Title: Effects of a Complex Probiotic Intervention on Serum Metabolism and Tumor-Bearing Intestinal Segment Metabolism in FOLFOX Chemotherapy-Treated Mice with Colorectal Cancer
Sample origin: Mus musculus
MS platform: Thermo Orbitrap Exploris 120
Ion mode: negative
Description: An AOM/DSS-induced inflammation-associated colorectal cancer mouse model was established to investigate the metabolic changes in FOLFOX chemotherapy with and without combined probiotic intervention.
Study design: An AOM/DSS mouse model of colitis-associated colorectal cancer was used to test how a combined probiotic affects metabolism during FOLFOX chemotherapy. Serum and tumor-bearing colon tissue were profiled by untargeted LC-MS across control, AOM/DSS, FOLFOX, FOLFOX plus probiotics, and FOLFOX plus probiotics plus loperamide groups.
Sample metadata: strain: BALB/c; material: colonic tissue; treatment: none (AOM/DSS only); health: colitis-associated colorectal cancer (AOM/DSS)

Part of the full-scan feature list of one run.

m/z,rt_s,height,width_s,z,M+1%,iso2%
338.811,83,7.6e4,8,-,-,-
100.004,84,8.4e5,49,-,-,-
166.013,84,2.5e5,4,-,-,-
293.019,84,8.6e4,7,-,-,-
177.040,84,7.1e5,39,-,-,-
137.024,84,3.6e5,5,-,-,-
228.027,84,2.6e5,33,-,-,-
339.057,84,1.7e5,9,-,-,-
201.905,84,1.2e5,24,-,-,-
352.788,84,1.0e5,16,-,-,-
305.048,84,8.6e4,7,-,-,-
305.875,84,8.2e4,13,-,-,-
256.044,85,3.0e5,13,-,-,-
235.982,85,1.6e5,13,-,-,-
506.287,85,1.6e5,5,-,-,-
130.998,85,1.2e5,32,-,-,-
297.152,85,1.2e5,33,-,-,-
182.988,85,1.2e5,46,-,-,-
321.849,85,7.5e4,13,-,-,-
294.008,86,3.6e5,6,-,-,-
234.062,86,1.6e5,23,-,-,-
379.807,86,1.5e5,23,-,-,-
309.982,86,1.4e5,5,-,-,-
222.963,86,1.2e5,16,-,-,-
139.026,86,9.8e4,22,-,-,-
247.917,86,8.9e4,25,-,-,-
103.039,86,9.2e5,7,-,-,-
251.078,86,7.5e5,5,-,-,-
311.167,86,2.7e5,39,-,-,-
354.785,86,1.3e5,17,-,-,-
381.804,86,1.2e5,21,-,-,-
308.955,86,1.2e5,7,-,-,-
122.024,86,9.1e4,28,-,-,-
336.815,86,8.5e4,7,-,-,-
168.017,86,8.3e4,3,-,-,-
159.939,86,7.6e4,20,-,-,-
220.064,87,4.8e5,4,-,-,-
309.206,87,1.9e5,5,-,-,-
342.093,87,1.5e5,13,-,-,-
840.574,87,1.4e5,19,1,55,-
110.035,87,1.3e5,6,-,-,-
272.018,87,1.1e5,12,-,-,-
188.035,87,9.4e4,13,-,-,-
290.944,87,8.8e4,22,-,-,-
743.521,88,9.4e4,17,-,-,-
868.606,88,9.0e4,17,-,-,-
173.954,88,8.4e4,6,-,-,-
102.031,88,5.5e5,23,-,-,-
816.575,88,1.3e5,19,-,-,-
234.097,88,1.0e5,3,-,-,-
197.807,88,8.9e4,22,-,-,-
295.061,88,8.7e4,9,-,-,-
266.994,89,5.1e5,5,-,-,-
97.004,89,3.6e5,5,-,-,-
282.967,89,3.5e5,5,-,-,-
301.042,89,2.4e5,6,-,-,-
157.980,89,1.8e5,15,-,-,-
140.010,89,1.3e5,5,-,-,-
367.944,89,1.2e5,5,-,-,-
302.034,89,1.1e5,7,-,-,-
385.016,89,1.1e5,5,-,-,-
408.823,89,7.5e4,10,-,-,-
164.021,90,1.1e6,3,-,-,-
259.042,90,9.3e5,4,-,-,-
237.054,90,4.9e5,4,-,-,-
220.031,90,4.6e5,4,-,-,-
278.050,90,4.4e5,4,-,-,-
193.013,90,3.9e5,4,-,-,-
114.030,90,3.9e5,4,-,-,-
242.013,90,3.5e5,5,-,-,-
239.039,90,3.4e5,4,-,-,-
214.995,90,2.6e5,5,-,-,-
257.987,90,2.2e5,4,-,-,-
294.023,90,2.0e5,5,-,-,-
165.019,90,1.9e5,7,-,-,-
244.174,90,1.7e5,9,-,-,-
315.056,90,1.7e5,4,-,-,-
272.041,90,1.7e5,15,-,-,-
230.968,90,1.6e5,4,-,-,-
158.033,90,1.5e5,3,-,-,-
766.542,90,1.3e5,22,1,49,-
283.060,90,1.2e5,6,-,-,-
296.998,90,1.2e5,3,-,-,-
293.005,90,1.0e5,20,-,-,-
197.043,90,9.4e4,3,-,-,-
395.781,90,9.1e4,15,-,-,-
331.030,90,8.7e4,3,-,-,-
299.036,90,8.0e4,9,-,-,-
289.067,90,2.4e5,17,-,-,-
160.935,90,2.0e5,36,-,-,-
192.066,90,1.9e5,4,-,-,-
256.068,90,1.7e5,4,-,-,-
406.826,90,1.4e5,21,-,-,-
281.081,90,1.2e5,15,-,-,-
216.992,90,1.1e5,3,-,-,-
363.833,90,1.1e5,16,-,-,-
101.034,90,1.1e5,21,-,-,-
164.937,90,1.1e5,26,-,-,-
315.946,90,9.7e4,3,-,-,-
231.969,90,8.7e4,9,-,-,-
219.038,91,6.4e5,11,-,-,-
155.983,91,4.8e5,17,-,-,-
276.071,91,4.4e5,18,-,-,-
185.038,91,3.0e5,18,-,-,-
171.957,91,2.2e5,13,-,-,-
217.879,91,7.6e4,21,-,-,-
238.912,91,7.5e4,13,-,-,-
224.048,92,3.7e5,11,-,-,-
99.021,92,3.0e5,22,-,-,-
219.174,92,1.8e5,52,-,-,-
245.985,92,1.6e5,12,-,-,-
160.993,92,1.3e5,13,-,-,-
422.800,92,1.2e5,21,-,-,-
371.243,92,9.2e4,3,-,-,-
332.894,92,9.1e4,16,-,-,-
397.778,92,8.9e4,13,-,-,-
240.035,92,5.8e5,38,-,-,-
263.139,92,5.2e5,5,1,15,-
225.926,92,5.0e5,23,-,-,-
290.051,92,2.7e5,17,-,-,-
198.975,92,2.4e5,18,-,-,-
197.056,92,1.4e5,35,-,-,-
240.023,92,1.3e5,10,-,-,-
261.024,92,9.9e4,13,-,-,-
183.002,93,5.9e5,18,-,-,-
196.001,93,3.9e5,25,-,-,-
231.943,93,2.0e5,24,-,-,-
235.012,93,2.0e5,11,-,-,-
433.845,93,1.8e5,19,-,-,-
188.012,93,1.7e5,17,-,-,-
162.042,93,1.4e5,9,-,-,-
291.082,93,1.3e5,23,-,-,-
437.169,93,1.3e5,6,-,-,-
390.852,93,1.0e5,19,-,-,-
201.996,93,9.3e4,23,-,-,-
279.046,93,8.1e4,9,-,-,-
491.804,93,7.5e4,8,-,-,-
180.027,94,1.1e6,19,1,6,-
256.012,94,2.8e5,22,-,-,-
201.012,94,1.2e5,19,-,-,-
261.127,94,4.5e5,7,-,-,-
332.072,94,2.0e5,3,-,-,-
197.942,94,1.7e5,3,-,-,-
258.988,94,1.0e5,15,-,-,-
215.991,94,9.1e4,17,-,-,-
187.051,94,7.6e4,4,-,-,-
224.961,95,1.1e6,4,-,-,-
240.935,95,4.7e5,4,-,-,-
141.980,95,4.5e5,4,-,-,-
138.016,95,2.0e5,22,-,-,-
260.998,95,1.4e5,3,-,-,-
245.046,95,1.0e5,15,-,-,-
203.986,95,7.7e4,10,-,-,-
159.029,96,4.9e5,38,-,-,-
458.347,96,1.6e5,3,-,-,-
506.310,96,1.3e5,5,-,-,-
524.317,96,1.2e5,3,-,-,-
407.279,96,9.9e5,6,1,28,-
223.075,96,8.9e5,5,-,-,-
268.059,96,5.1e5,4,-,-,-
178.050,96,4.2e5,4,-,-,-
265.084,96,3.5e5,4,-,-,-
182.075,96,2.9e5,4,-,-,-
503.266,96,2.7e5,5,1,32,-
470.274,96,2.7e5,5,1,29,-
304.095,96,2.2e5,3,-,-,-
443.255,96,2.1e5,5,-,-,-
180.033,96,1.6e5,3,-,-,-
489.282,96,1.5e5,5,-,-,-
281.059,96,1.2e5,3,-,-,-
257.014,96,1.1e5,4,-,-,-
243.037,96,1.1e5,3,-,-,-
205.064,96,1.1e5,3,-,-,-
492.255,96,9.9e4,4,-,-,-
505.254,96,9.5e4,3,-,-,-
320.069,96,8.7e4,3,-,-,-
334.086,96,7.9e4,3,-,-,-
910.699,96,7.9e4,3,-,-,-
871.690,97,9.1e5,5,1,41,9
874.662,97,6.0e5,5,1,49,17
98.028,97,3.4e5,25,-,-,-
188.092,97,3.1e5,4,-,-,-
847.641,97,2.9e5,5,1,60,41
845.628,97,2.9e5,5,-,-,-
241.040,97,2.6e5,5,-,-,-
284.033,97,2.0e5,4,-,-,-
270.046,97,1.4e5,5,-,-,-
375.108,97,1.4e5,3,-,-,-
243.027,97,1.1e5,5,-,-,-
139.092,97,9.2e4,3,-,-,-
869.673,98,9.7e5,5,1,52,-
872.648,98,6.7e5,4,1,55,-
846.632,98,2.5e5,5,-,-,-
103.039,98,1.8e5,3,-,-,-
176.038,98,1.8e5,4,-,-,-
867.657,98,1.8e5,4,1,63,-
126.905,98,7.5e4,9,-,-,-
763.595,98,9.5e5,4,1,47,-
767.570,98,2.5e5,9,-,-,-
739.550,98,2.4e5,4,-,-,-
158.988,98,2.2e5,34,-,-,-
843.657,98,1.8e5,4,-,-,-
870.630,98,8.6e4,3,-,-,-
333.111,99,2.7e5,3,-,-,-
172.097,99,2.6e5,4,-,-,-
273.006,99,2.1e5,5,-,-,-
396.106,99,1.9e5,4,-,-,-
841.642,99,1.5e5,4,-,-,-
844.614,99,1.4e5,4,-,-,-
275.044,99,8.2e4,20,-,-,-
324.122,99,7.7e4,3,-,-,-
851.547,99,7.6e4,5,-,-,-
117.055,100,1.0e6,4,-,-,-
199.037,100,3.7e5,4,-,-,-
112.003,100,1.6e5,43,-,-,-
354.039,100,1.5e5,13,-,-,-
294.049,100,1.5e5,10,-,-,-
283.190,100,1.4e5,7,-,-,-
201.034,100,1.3e5,3,-,-,-
87.045,100,1.0e5,19,-,-,-
279.083,100,1.0e5,3,-,-,-
206.974,100,3.7e5,13,-,-,-
154.947,100,3.5e5,23,-,-,-
243.898,100,3.5e5,15,-,-,-
817.642,100,2.3e5,3,-,-,-
815.626,100,2.3e5,3,1,62,-
163.061,100,2.1e5,5,-,-,-
818.597,100,2.1e5,5,1,59,-
103.039,100,1.8e5,8,-,-,-
208.061,100,1.8e5,7,-,-,-
258.072,100,1.6e5,13,-,-,-
245.894,100,1.5e5,18,-,-,-
820.616,100,1.3e5,3,-,-,-
211.952,100,8.1e4,3,-,-,-
127.001,100,7.7e4,10,-,-,-
518.822,100,7.6e4,3,-,-,-
143.991,101,6.1e5,27,-,-,-
236.991,101,4.6e5,23,-,-,-
222.951,101,2.3e5,17,-,-,-
252.071,101,1.6e5,32,-,-,-
213.066,101,1.6e5,13,-,-,-
195.932,101,1.4e5,15,-,-,-
449.819,101,1.4e5,18,-,-,-
296.099,101,1.2e5,5,-,-,-
316.034,101,7.7e4,13,-,-,-
285.206,102,3.6e5,5,-,-,-
203.999,102,2.6e5,19,-,-,-
321.067,102,2.6e5,13,-,-,-
283.027,102,1.8e5,21,-,-,-
131.034,102,1.7e5,23,-,-,-
174.992,102,1.7e5,22,-,-,-
192.958,102,1.6e5,33,-,-,-
417.871,102,1.4e5,7,-,-,-
371.242,102,1.3e5,3,-,-,-
179.955,102,1.2e5,25,-,-,-
344.095,102,1.1e5,8,-,-,-
338.014,102,1.1e5,5,-,-,-
328.235,102,9.7e4,30,-,-,-
561.168,102,9.4e4,5,-,-,-
178.978,102,8.2e4,15,-,-,-
143.021,102,7.7e4,14,-,-,-
792.584,102,1.0e6,4,1,48,-
787.594,102,7.8e5,3,1,54,-
275.031,102,5.3e5,4,-,-,-
790.570,102,4.9e5,4,1,50,-
219.977,102,4.4e5,21,-,-,-
272.056,102,3.1e5,4,-,-,-
253.048,102,3.1e5,3,-,-,-
380.027,102,2.9e5,11,-,-,-
546.391,102,2.6e5,3,-,-,-
151.039,102,2.5e5,5,-,-,-
291.005,102,2.2e5,3,-,-,-
429.061,102,2.0e5,16,-,-,-
159.965,102,1.8e5,26,-,-,-
179.037,102,1.8e5,35,-,-,-
142.050,102,1.7e5,6,-,-,-
382.080,102,1.4e5,3,-,-,-
148.043,102,1.4e5,3,-,-,-
119.034,102,1.4e5,15,-,-,-
828.621,102,1.3e5,3,-,-,-
404.116,102,1.2e5,7,-,-,-
397.994,102,1.0e5,9,-,-,-
84.009,102,8.8e4,21,-,-,-
383.075,102,7.9e4,7,-,-,-
386.075,103,5.4e5,15,1,15,-
453.153,103,4.8e5,4,-,-,-
327.133,103,3.8e5,4,-,-,-
84.620,103,3.6e5,3,-,-,-
154.050,103,3.1e5,13,-,-,-
218.005,103,2.6e5,21,-,-,-
405.263,103,2.1e5,5,1,35,-
223.019,103,1.8e5,28,-,-,-
361.124,104,1.1e6,12,1,14,-
115.040,104,5.4e5,31,-,-,-
235.973,104,4.2e5,34,-,-,-
775.594,104,2.4e5,3,-,-,-
119.016,104,1.9e5,34,-,-,-
97.040,104,1.9e5,34,-,-,-
164.071,104,1.2e5,13,-,-,-
254.220,104,1.1e5,31,-,-,-
951.487,104,1.1e5,3,-,-,-
152.071,104,9.1e4,7,-,-,-
269.248,104,8.9e4,25,-,-,-
156.001,104,8.8e4,23,-,-,-
484.129,104,8.8e4,3,-,-,-
84.620,104,1.1e6,2,-,-,-
843.582,104,1.0e6,4,1,65,-
518.359,104,8.5e5,3,1,33,-
849.530,104,8.3e5,4,1,50,-
762.540,104,7.5e5,3,-,-,-
865.504,104,6.3e5,4,1,47,17
859.555,104,6.2e5,3,1,52,-
846.558,104,5.1e5,3,1,49,-
84.732,104,4.7e5,3,-,-,-
845.556,104,4.5e5,4,-,-,-
142.025,104,4.4e5,47,-,-,-
159.056,104,4.2e5,20,-,-,-
862.530,104,4.2e5,3,1,47,-
803.588,104,3.9e5,3,1,66,-
805.599,104,3.9e5,3,-,-,-
822.511,104,3.7e5,3,1,48,38
84.951,104,3.7e5,4,-,-,-
142.020,104,3.7e5,35,-,-,-
687.545,104,3.4e5,3,-,-,-
164.056,104,3.3e5,27,-,-,-
838.484,104,3.3e5,3,1,44,53
819.538,104,3.1e5,3,1,37,-
366.134,104,2.8e5,12,-,-,-
835.511,104,2.2e5,3,-,-,-
903.590,104,1.8e5,3,1,62,-
848.531,104,1.8e5,4,-,-,-
72.009,104,1.7e5,40,-,-,-
616.469,104,1.7e5,3,-,-,-
85.062,104,1.4e5,3,-,-,-
178.050,104,1.3e5,3,-,-,-
789.573,104,1.1e5,3,-,-,-
347.108,104,8.8e4,9,-,-,-
112.999,104,7.8e4,21,-,-,-
747.563,105,7.9e5,3,1,44,-
88.004,105,4.2e5,39,-,-,-
172.957,105,4.2e5,25,-,-,-
630.374,105,3.5e5,3,-,-,-
735.519,105,2.2e5,4,-,-,-
322.113,105,1.9e5,14,-,-,-
161.035,105,1.8e5,43,-,-,-
184.061,105,1.5e5,9,-,-,-
723.517,105,1.1e5,3,-,-,-
379.098,105,1.1e5,8,-,-,-
164.035,105,1.0e5,27,-,-,-
136.026,105,9.6e4,17,-,-,-
266.041,105,9.1e4,3,-,-,-
236.970,105,9.0e4,9,-,-,-
629.319,106,9.1e5,3,1,24,11
492.344,106,8.9e5,3,1,24,-
80.965,106,6.4e5,4,-,-,-
99.006,106,4.1e5,24,-,-,-
750.538,106,3.4e5,3,1,37,-
110.975,106,3.1e5,4,-,-,-
86.024,106,2.4e5,37,-,-,-
628.322,106,2.3e5,3,-,-,-
516.344,106,1.6e5,3,-,-,-
374.074,106,1.5e5,3,-,-,-
146.027,106,1.4e5,5,-,-,-
241.216,106,1.1e5,37,-,-,-
220.995,106,9.5e4,16,-,-,-
578.300,106,7.9e5,3,1,32,-
733.547,106,6.5e5,3,1,46,-
604.323,106,6.5e5,3,-,-,-
736.522,106,3.3e5,3,-,-,-
641.354,106,3.2e5,3,1,49,-
684.346,106,3.1e5,3,-,-,-
566.344,106,2.9e5,3,-,-,-
646.367,106,2.8e5,3,-,-,-
234.975,106,2.4e5,28,-,-,-
101.980,106,2.4e5,19,-,-,-
138.055,106,2.2e5,3,-,-,-
112.015,106,2.0e5,46,-,-,-
420.124,106,1.7e5,9,-,-,-
199.001,106,1.4e5,14,-,-,-
607.334,107,7.8e5,3,1,28,-
905.515,107,4.6e5,3,1,52,-
277.064,107,2.6e5,4,-,-,-
371.242,107,2.5e5,3,-,-,-
666.469,107,2.0e5,3,-,-,-
299.005,107,1.8e5,15,-,-,-
351.083,107,1.7e5,16,-,-,-
199.087,107,1.3e5,3,-,-,-
325.120,107,1.3e5,11,-,-,-
136.991,107,1.1e5,23,-,-,-
869.552,108,9.5e5,4,1,49,-
476.312,108,6.6e5,3,-,-,-
562.349,108,5.5e5,3,-,-,-
565.265,108,4.2e5,3,-,-,-
664.453,108,3.6e5,3,-,-,-
183.027,108,2.7e5,13,-,-,-
113.024,108,1.7e5,41,-,-,-
434.237,108,1.4e5,4,-,-,-
259.012,108,9.7e4,5,-,-,-
225.036,108,9.6e4,27,-,-,-
314.133,108,9.4e4,4,-,-,-
